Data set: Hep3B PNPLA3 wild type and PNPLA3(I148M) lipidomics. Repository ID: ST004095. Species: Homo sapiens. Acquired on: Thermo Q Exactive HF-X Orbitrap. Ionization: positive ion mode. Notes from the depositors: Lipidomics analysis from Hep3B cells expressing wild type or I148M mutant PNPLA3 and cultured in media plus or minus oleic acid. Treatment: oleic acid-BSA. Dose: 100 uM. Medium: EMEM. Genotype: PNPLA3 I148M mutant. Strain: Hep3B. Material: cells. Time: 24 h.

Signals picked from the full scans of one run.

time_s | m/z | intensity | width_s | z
808 | 589.4801 | 2.6e7 | 8 | 1
809 | 584.5247 | 1.9e7 | 8 | 1
809 | 1155.9713 | 9.4e6 | 6 | 1
811 | 748.5851 | 5.5e7 | 17 | -
812 | 634.5404 | 9.8e6 | 8 | 1
814 | 749.5884 | 2.5e7 | 18 | -
815 | 660.5561 | 4.7e7 | 9 | 1
815 | 796.5836 | 2.4e7 | 13 | 1
815 | 665.5114 | 2.2e7 | 9 | 1
816 | 794.5691 | 2.6e7 | 8 | 1
816 | 758.5694 | 2.6e7 | 12 | 1
817 | 774.6007 | 1.9e8 | 22 | 1
817 | 732.5537 | 5.2e7 | 10 | 1
817 | 838.6316 | 2.3e7 | 22 | 1
817 | 718.5741 | 1.8e7 | 20 | 1
817 | 770.5695 | 1.7e8 | 8 | 1
817 | 800.6161 | 6.3e7 | 19 | 1
817 | 744.5903 | 1.6e7 | 22 | -
820 | 691.5270 | 1.0e7 | 7 | 1
821 | 686.5718 | 2.7e7 | 7 | 1
824 | 610.5405 | 6.1e7 | 7 | 1
824 | 615.4958 | 4.2e7 | 13 | 1
824 | 339.2892 | 2.3e7 | 8 | 1
824 | 575.5032 | 1.6e7 | 8 | 1
824 | 311.2579 | 1.5e7 | 12 | 1
824 | 631.4697 | 1.4e7 | 8 | 1
824 | 1208.0027 | 1.5e7 | 7 | 1
826 | 752.5589 | 2.1e7 | 8 | 1
830 | 782.5687 | 2.2e7 | 9 | 1
830 | 864.6481 | 1.0e7 | 26 | 1
832 | 588.5326 | 1.1e7 | 6 | 1
833 | 548.5402 | 2.4e7 | 6 | 1
833 | 566.5507 | 2.0e7 | 7 | 1
834 | 685.6241 | 8.9e6 | 70 | 1
835 | 636.5562 | 3.8e7 | 6 | 1
836 | 746.6056 | 4.0e7 | 25 | 1
836 | 641.5115 | 3.2e7 | 7 | 1
836 | 720.5899 | 1.5e7 | 24 | 1
836 | 657.4855 | 1.1e7 | 7 | 1
845 | 796.5848 | 4.4e7 | 7 | 1
845 | 846.6005 | 1.1e7 | 7 | 1
848 | 770.5695 | 7.1e7 | 7 | 1
852 | 785.6531 | 5.7e7 | 11 | 1
855 | 810.5981 | 3.5e7 | 11 | 1
855 | 759.6374 | 6.3e7 | 20 | 1
856 | 822.5998 | 2.6e7 | 7 | 1
858 | 836.6138 | 1.7e7 | 30 | 1
859 | 762.6005 | 1.7e8 | 17 | 1
860 | 720.5529 | 1.2e7 | 7 | 1
862 | 814.6317 | 5.6e8 | 18 | 1
862 | 772.5851 | 1.8e8 | 8 | 1
862 | 811.6685 | 1.4e8 | 14 | 1
862 | 631.5655 | 9.9e6 | 7 | 1
865 | 768.5515 | 9.4e6 | 12 | 1
866 | 746.5693 | 4.0e8 | 9 | 1
866 | 605.5501 | 2.9e7 | 9 | 1
866 | 1492.1310 | 1.2e7 | 6 | 1
866 | 1534.1783 | 9.7e6 | 10 | 1
868 | 788.6162 | 7.1e8 | 30 | -
868 | 791.6251 | 2.1e7 | 30 | 1
870 | 822.5999 | 4.0e7 | 7 | 1
870 | 789.6194 | 3.5e8 | 30 | 1
872 | 832.2401 | 1.4e7 | 12 | 1
872 | 1150.7823 | 9.5e6 | 7 | 1
879 | 796.5845 | 2.5e7 | 8 | 1
880 | 785.6531 | 6.0e7 | 16 | 1
887 | 840.6470 | 9.1e6 | 27 | 1
894 | 1134.7875 | 3.9e7 | 7 | 1
895 | 688.5874 | 1.1e7 | 6 | 1
899 | 714.6031 | 3.7e7 | 7 | 1
899 | 719.5585 | 2.3e7 | 7 | 1
899 | 735.5327 | 9.3e6 | 7 | 1
900 | 772.5851 | 1.8e7 | 8 | 1
902 | 799.6687 | 4.5e7 | 13 | 1
905 | 617.5114 | 4.1e7 | 9 | 1
905 | 633.4854 | 1.2e7 | 8 | 1
905 | 1212.0339 | 1.7e7 | 7 | 1
905 | 586.5403 | 1.0e7 | 6 | 1
906 | 612.5560 | 1.5e8 | 6 | 1
906 | 313.2735 | 6.0e7 | 7 | 1
906 | 577.5189 | 5.8e7 | 6 | 1
906 | 1207.0784 | 1.8e7 | 5 | 1
907 | 1108.7716 | 2.0e7 | 7 | 1
908 | 1238.0495 | 1.7e7 | 7 | 1
909 | 1233.0944 | 2.7e7 | 6 | 1
911 | 638.5717 | 5.0e8 | 7 | 1
911 | 339.2892 | 2.7e8 | 8 | 1
911 | 603.5346 | 1.3e8 | 7 | 1
911 | 1259.1099 | 3.9e7 | 6 | 1
911 | 621.5450 | 1.9e7 | 7 | 1
912 | 643.5268 | 6.8e7 | 9 | 1
912 | 1264.0651 | 2.6e7 | 7 | 1
913 | 659.5007 | 1.9e7 | 9 | 1
914 | 662.5715 | 5.5e7 | 5 | 1
914 | 341.3050 | 1.0e7 | 5 | 1
915 | 667.5270 | 1.5e7 | 6 | 1
916 | 773.6539 | 1.4e7 | 20 | -
927 | 620.5977 | 1.0e7 | 7 | 1
927 | 602.5871 | 8.8e6 | 7 | 1
932 | 906.2596 | 1.3e7 | 9 | 1
937 | 799.6690 | 2.3e7 | 14 | 1
937 | 668.5949 | 3.3e7 | 6 | 1
937 | 690.6506 | 1.2e7 | 5 | 1
938 | 646.6132 | 7.1e7 | 5 | 1
938 | 628.6027 | 5.6e7 | 6 | 1
939 | 810.6818 | 2.8e7 | 6 | 1
943 | 813.6844 | 6.2e8 | 15 | 1
944 | 835.6660 | 5.5e7 | 13 | 1
947 | 774.6010 | 3.1e7 | 8 | 1
948 | 800.6164 | 3.8e7 | 8 | 1
950 | 620.5976 | 2.3e7 | 5 | 1
951 | 602.5870 | 2.0e7 | 5 | 1
951 | 642.5794 | 1.1e7 | 5 | 1
952 | 784.6662 | 1.6e7 | 5 | 1
954 | 816.6480 | 3.4e7 | 27 | 1
954 | 716.6187 | 9.2e6 | 5 | 1
955 | 850.6310 | 1.3e7 | 6 | 1
959 | 809.6511 | 1.3e7 | 13 | 1
960 | 787.6691 | 1.5e8 | 19 | 1
960 | 842.6634 | 3.1e7 | 20 | 1
966 | 634.6134 | 1.3e7 | 5 | 1
966 | 656.5953 | 1.3e7 | 5 | 1
966 | 616.6032 | 1.1e7 | 5 | 1
968 | 824.6161 | 1.9e7 | 6 | 1
977 | 815.6958 | 2.8e7 | 20 | 1
984 | 645.5428 | 1.8e7 | 6 | -
985 | 1294.1124 | 9.8e6 | 6 | 1
986 | 1136.8033 | 4.7e7 | 5 | 1
986 | 1153.8300 | 1.0e7 | 5 | 1
987 | 666.6032 | 1.3e8 | 5 | 1
987 | 671.5585 | 3.4e7 | 7 | 1
987 | 367.3206 | 3.1e7 | 6 | 1
987 | 631.5659 | 2.7e7 | 5 | 1
987 | 1320.1281 | 1.3e7 | 5 | 1
987 | 687.5325 | 1.2e7 | 7 | 1
988 | 339.2893 | 2.8e7 | 6 | 1
988 | 827.7004 | 9.1e6 | 13 | 1
990 | 634.6134 | 1.3e7 | 5 | 1
990 | 616.6030 | 1.0e7 | 6 | 1
991 | 640.5877 | 3.0e7 | 5 | 1
991 | 645.5430 | 1.8e7 | 6 | 1
991 | 341.3051 | 1.0e7 | 5 | 1
991 | 605.5505 | 9.3e6 | 6 | 1
1000 | 648.6290 | 1.6e8 | 5 | 1
1000 | 630.6185 | 1.3e8 | 5 | 1
1000 | 670.6108 | 5.0e7 | 7 | 1
1000 | 692.6664 | 1.5e7 | 7 | 1
1000 | 1318.2331 | 1.1e7 | 5 | 1
1004 | 801.6849 | 4.1e7 | 19 | -
1004 | 967.8803 | 1.5e7 | 7 | 1
1007 | 802.6880 | 2.2e7 | 19 | -
1009 | 606.6184 | 1.4e7 | 6 | 1
1011 | 622.6136 | 3.0e7 | 5 | 1
1011 | 604.6031 | 2.7e7 | 5 | 1
1011 | 644.5956 | 2.0e7 | 6 | 1
1016 | 828.6481 | 1.3e7 | 7 | 1
1022 | 812.6977 | 2.0e7 | 6 | -
1025 | 648.6292 | 4.5e7 | 6 | 1
1025 | 630.6187 | 3.8e7 | 6 | 1
1025 | 670.6110 | 2.8e7 | 6 | 1
1025 | 841.7163 | 1.1e7 | 17 | 1
1035 | 852.6471 | 1.0e7 | 6 | 1
1036 | 870.6947 | 1.2e7 | 17 | 1
1039 | 815.7004 | 1.6e8 | 17 | 1
1039 | 967.8803 | 2.9e7 | 6 | 1
1039 | 837.6820 | 1.1e7 | 13 | 1
1043 | 636.6292 | 1.4e7 | 7 | 1
1043 | 618.6185 | 1.3e7 | 7 | 1
1043 | 658.6116 | 1.1e7 | 6 | 1
1048 | 1266.1318 | 1.0e7 | 6 | 1
1048 | 694.6348 | 1.2e7 | 5 | 1
1053 | 634.6500 | 1.0e7 | 5 | 1
1072 | 650.6449 | 8.0e7 | 5 | 1
1072 | 632.6344 | 6.2e7 | 5 | 1
1072 | 672.6269 | 3.1e7 | 5 | 1
1072 | 634.6487 | 1.9e7 | 5 | 1
1089 | 812.6553 | 1.7e7 | 6 | 1
1099 | 722.6657 | 1.2e7 | 5 | 1
1104 | 1440.9905 | 1.3e7 | 10 | 1
1105 | 764.6762 | 1.4e7 | 16 | -
1107 | 966.7547 | 1.2e7 | 5 | 1
1109 | 882.7332 | 5.7e7 | 4 | 1
1110 | 840.7076 | 1.3e7 | 8 | 1
1110 | 1467.0060 | 1.0e7 | 8 | 1
1113 | 918.8114 | 8.9e6 | 6 | 1
1116 | 790.6919 | 1.8e7 | 21 | 1
1118 | 916.7390 | 9.3e6 | 6 | 1
1120 | 942.7549 | 1.5e7 | 6 | 1
1120 | 890.7801 | 1.0e7 | 7 | 1
1122 | 1416.9902 | 2.0e7 | 10 | 1
1123 | 840.7075 | 2.5e7 | 5 | 1
1123 | 968.7702 | 1.1e7 | 5 | 1
1125 | 866.7232 | 5.0e7 | 7 | 1
1125 | 383.3306 | 1.3e7 | 5 | 1
1127 | 1443.0057 | 3.6e7 | 9 | 1
1129 | 892.7388 | 8.7e7 | 8 | 1
1129 | 897.6941 | 1.1e7 | 8 | 1
1131 | 968.7702 | 2.7e7 | 5 | 1
1132 | 942.7544 | 2.2e7 | 4 | 1
1133 | 919.7559 | 1.9e7 | 11 | -
1134 | 1469.0214 | 2.3e7 | 10 | 1
1137 | 816.7072 | 3.8e7 | 6 | 1
1138 | 842.7230 | 5.9e7 | 8 | 1
1142 | 771.6468 | 1.3e7 | 8 | 1
1143 | 766.6917 | 1.5e8 | 8 | 1
1143 | 740.6759 | 4.0e7 | 5 | 1
1143 | 944.7698 | 3.0e7 | 8 | 1
1143 | 797.6624 | 1.7e7 | 12 | 1
1143 | 521.4563 | 1.1e7 | 10 | 1
1144 | 792.7073 | 2.3e8 | 15 | 1
1144 | 994.7852 | 3.4e7 | 5 | 1
1144 | 918.8112 | 1.0e7 | 7 | 1
1145 | 968.7700 | 3.0e7 | 4 | 1
1145 | 918.7545 | 2.8e7 | 8 | -
1146 | 1419.0056 | 1.4e7 | 12 | 1
1146 | 906.7544 | 1.2e7 | 6 | 1
1148 | 547.4718 | 9.9e6 | 11 | 1
1150 | 868.7386 | 1.4e8 | 8 | 1
1150 | 842.7229 | 5.6e7 | 5 | 1
1150 | 1445.0213 | 3.4e7 | 11 | 1
1151 | 894.7542 | 2.0e8 | 6 | 1
1151 | 899.7096 | 1.0e7 | 7 | 1
1153 | 575.5030 | 1.1e7 | 8 | -
1154 | 818.7230 | 2.6e8 | 11 | 1
1154 | 1471.0370 | 3.5e7 | 9 | 1
1154 | 823.6783 | 1.6e7 | 12 | 1
1156 | 880.7175 | 1.5e8 | 5 | 1
1156 | 863.6911 | 5.3e7 | 5 | 1
1156 | 907.7271 | 1.4e7 | 4 | 1
1157 | 970.7856 | 7.5e7 | 6 | 1
1157 | 918.8117 | 1.9e7 | 5 | 1
1157 | 944.7700 | 5.6e7 | 4 | 1
1158 | 996.8011 | 3.3e7 | 6 | 1
1158 | 892.7960 | 1.1e7 | 5 | 1
1159 | 849.6939 | 1.0e7 | 7 | 1
1161 | 844.7386 | 1.4e8 | 18 | 1
1162 | 899.7101 | 1.4e7 | 9 | 1
1162 | 983.8750 | 1.0e7 | 336 | -
1163 | 894.7544 | 3.6e8 | 7 | 1
1163 | 806.7231 | 4.7e7 | 14 | 1
1163 | 780.7073 | 3.4e7 | 7 | 1
1164 | 868.7387 | 1.4e8 | 4 | 1
1164 | 920.7701 | 7.9e8 | 6 | 1
1164 | 925.7251 | 2.6e7 | 7 | 1
1164 | 941.6995 | 1.2e7 | 6 | 1
1164 | 976.7949 | 1.1e7 | 6 | 1
1168 | 946.7858 | 1.4e8 | 6 | 1
1169 | 832.7387 | 5.1e7 | 12 | 1
1169 | 882.7547 | 2.5e7 | 5 | 1
1169 | 996.8012 | 9.9e6 | 4 | 1
1170 | 858.7543 | 2.5e7 | 12 | 1
1171 | 972.8011 | 3.9e7 | 10 | 1
1173 | 1447.0369 | 2.2e7 | 10 | 1
1173 | 875.7097 | 1.7e7 | 6 | 1
1174 | 870.7544 | 3.7e8 | 7 | 1
1175 | 844.7386 | 1.4e8 | 5 | 1
1175 | 1473.0523 | 2.1e7 | 8 | 1
1175 | 901.7249 | 1.7e7 | 7 | 1
1176 | 896.7699 | 5.3e8 | 6 | 1
1176 | 681.6504 | 1.4e7 | 247 | -
1177 | 998.8167 | 1.5e7 | 6 | 1
1178 | 922.7854 | 3.6e8 | 5 | 1
1179 | 934.7851 | 2.0e7 | 6 | 1
1179 | 825.6938 | 1.6e7 | 10 | 1
1180 | 820.7386 | 1.1e9 | 9 | 1
1180 | 794.7229 | 6.4e8 | 6 | 1
1180 | 549.4876 | 5.3e7 | 9 | 1
1180 | 521.4562 | 4.6e7 | 7 | 1
1180 | 1597.4284 | 4.0e7 | 6 | 1
1180 | 908.7697 | 2.7e7 | 5 | 1
1180 | 495.4405 | 2.1e7 | 5 | 1
1180 | 1571.4128 | 2.0e7 | 5 | 1
1180 | 799.6783 | 1.2e7 | 7 | 1
1181 | 768.7072 | 1.3e8 | 5 | 1
1181 | 575.5030 | 5.7e7 | 9 | 1
1181 | 1623.4440 | 5.2e7 | 6 | 1
1181 | 523.4725 | 1.7e7 | 6 | 1
1181 | 882.7545 | 9.2e6 | 5 | -
1182 | 1649.4595 | 3.9e7 | 8 | 1
1184 | 846.7544 | 1.2e9 | 11 | 1
1184 | 547.4718 | 3.0e7 | 11 | 1
1184 | 1675.4751 | 2.8e7 | 10 | 1
1185 | 922.7857 | 5.1e8 | 5 | 1
1185 | 1751.5081 | 1.2e7 | 5 | 1
1186 | 1725.4922 | 1.6e7 | 5 | 1
1187 | 896.7699 | 4.3e8 | 5 | 1
1187 | 1701.4886 | 1.9e7 | 7 | 1
1187 | 601.5189 | 1.1e7 | 8 | 1
1187 | 1700.4793 | 9.3e6 | 6 | -
1188 | 872.7700 | 5.7e8 | 12 | 1
1188 | 603.5345 | 2.3e7 | 5 | 1
1188 | 573.4874 | 1.2e7 | 10 | 1
1189 | 870.7543 | 9.6e7 | 5 | 1
1189 | 1024.8326 | 3.2e7 | 5 | 1
1189 | 577.5190 | 2.2e7 | 6 | 1
1189 | 851.7098 | 1.6e7 | 14 | 1
1189 | 998.8169 | 2.7e7 | 5 | 1
1192 | 910.7856 | 4.9e7 | 7 | 1
1192 | 884.7700 | 4.8e7 | 5 | 1
1192 | 877.7251 | 1.4e7 | 9 | 1
1193 | 701.6191 | 4.2e7 | 250 | 1
1193 | 936.8012 | 2.3e7 | 8 | 1
1193 | 685.6241 | 1.8e7 | 256 | 1
1193 | 858.7553 | 1.2e7 | 5 | -
1193 | 903.7409 | 9.8e6 | 5 | 1
1194 | 972.8010 | 2.8e7 | 4 | 1
1196 | 948.8015 | 1.3e9 | 5 | 1
1196 | 953.7567 | 1.8e7 | 6 | 1
1196 | 1879.5707 | 1.1e7 | 4 | 1
1196 | 1804.5413 | 1.1e7 | 7 | -
1197 | 1853.5543 | 1.1e7 | 4 | 1
1197 | 1765.5244 | 9.3e6 | 6 | 1
1197 | 922.7859 | 8.8e8 | 5 | 1
1198 | 860.7700 | 2.4e8 | 10 | 1
1198 | 808.7387 | 1.3e8 | 7 | 1
1198 | 577.5190 | 1.6e7 | 7 | 1
1198 | 927.7414 | 1.3e7 | 5 | 1
1199 | 896.7702 | 2.8e8 | 5 | 1
1199 | 834.7544 | 2.7e8 | 9 | 1
1199 | 782.7232 | 3.2e7 | 5 | 1
1200 | 1000.8325 | 3.8e7 | 5 | 1
1200 | 1475.0680 | 9.2e6 | 14 | 1
1201 | 974.8169 | 5.2e7 | 5 | 1
1201 | 1026.8483 | 1.3e7 | 5 | 1
1202 | 886.7857 | 1.0e8 | 6 | 1
1202 | 820.7386 | 2.7e7 | 5 | 1
1205 | 955.7713 | 8.8e6 | 7 | 1
1205 | 929.7565 | 2.6e7 | 6 | 1
1205 | 980.8264 | 1.1e7 | 7 | 1
1206 | 924.8013 | 1.4e9 | 6 | 1
1206 | 912.8003 | 1.6e7 | 8 | 1
1207 | 950.8167 | 5.9e8 | 7 | 1
1207 | 1831.5693 | 2.7e7 | 5 | 1
1207 | 1805.5538 | 2.2e7 | 5 | 1
1207 | 1857.5857 | 1.4e7 | 5 | 1
1207 | 625.5189 | 1.3e7 | 5 | 1
1207 | 903.7406 | 1.1e7 | 9 | 1
1208 | 898.7857 | 7.9e8 | 5 | 1
1208 | 976.8317 | 4.4e7 | 5 | 1
1208 | 1779.5373 | 9.7e6 | 5 | 1
1209 | 872.7699 | 1.2e8 | 5 | 1
1210 | 1755.5378 | 2.6e7 | 5 | 1
1210 | 1729.5217 | 1.4e7 | 5 | 1
1211 | 829.7981 | 2.3e8 | 5 | 1
1211 | 570.5469 | 1.9e7 | 4 | 1
1211 | 828.7913 | 1.3e7 | 5 | -
1211 | 853.7257 | 1.2e7 | 14 | 1
1212 | 1660.5361 | 2.8e7 | 5 | 1
1212 | 1686.5540 | 2.3e7 | 5 | 1
1214 | 874.7856 | 2.7e9 | 8 | 1
1214 | 848.7701 | 1.8e9 | 9 | 1
1214 | 822.7543 | 8.2e8 | 7 | 1
1214 | 1705.5227 | 1.6e8 | 7 | 1
1214 | 1679.5072 | 1.6e8 | 7 | 1
1214 | 575.5031 | 1.4e8 | 8 | 1
1214 | 1731.5379 | 1.1e8 | 8 | 1
1214 | 549.4875 | 9.6e7 | 9 | 1
1214 | 603.5343 | 7.6e7 | 7 | 1
1214 | 875.6881 | 1.1e7 | 9 | -
1214 | 882.4022 | 9.1e6 | 8 | -
1214 | 867.2645 | 9.1e6 | 8 | 1
1215 | 1653.4917 | 8.7e7 | 6 | 1
1215 | 577.5189 | 7.0e7 | 7 | 1
1215 | 523.4720 | 3.3e7 | 7 | 1
1215 | 1627.4754 | 3.8e7 | 5 | 1
1215 | 1601.4597 | 1.1e7 | 4 | 1
1216 | 796.7386 | 1.6e8 | 5 | 1
1217 | 601.5185 | 3.4e7 | 6 | 1
1217 | 1757.5536 | 3.1e7 | 9 | 1
1217 | 551.5034 | 2.5e7 | 5 | 1
1218 | 900.8014 | 8.9e8 | 12 | 1
1218 | 950.8165 | 8.0e7 | 6 | 1
1220 | 924.8011 | 1.1e8 | 5 | 1
1220 | 879.7417 | 1.6e7 | 16 | 1
1220 | 964.8322 | 1.4e7 | 8 | 1
1221 | 938.8165 | 3.9e7 | 8 | 1
1222 | 898.7857 | 3.4e7 | 5 | 1
1222 | 1002.8489 | 1.4e7 | 6 | -
1223 | 926.8170 | 7.7e8 | 5 | 1
1223 | 1783.5695 | 1.8e7 | 9 | 1
1223 | 627.5346 | 1.4e7 | 5 | 1
1223 | 1809.5858 | 1.3e7 | 5 | 1
1223 | 931.7719 | 1.3e7 | 5 | 1
1224 | 810.7541 | 2.2e7 | 5 | 1
1224 | 905.7568 | 1.5e7 | 9 | 1
1224 | 912.8013 | 4.5e7 | 5 | 1
1225 | 1771.5695 | 1.3e7 | 9 | 1
1225 | 1054.8804 | 9.5e6 | 5 | 1
1226 | 888.8016 | 9.4e8 | 5 | 1
1226 | 976.8329 | 1.4e8 | 5 | 1
1226 | 1760.5727 | 2.0e7 | 4 | 1
1226 | 893.7571 | 1.4e7 | 5 | 1
1226 | 1745.5537 | 1.4e7 | 8 | 1
1226 | 886.7859 | 1.0e7 | 5 | 1
1227 | 1733.5544 | 3.6e7 | 4 | 1
1227 | 589.5190 | 3.5e7 | 5 | 1
1227 | 918.8118 | 9.7e6 | 6 | 1
1228 | 862.7861 | 1.1e9 | 5 | 1
1228 | 563.5034 | 4.4e7 | 6 | 1
1228 | 1707.5389 | 3.3e7 | 5 | 1
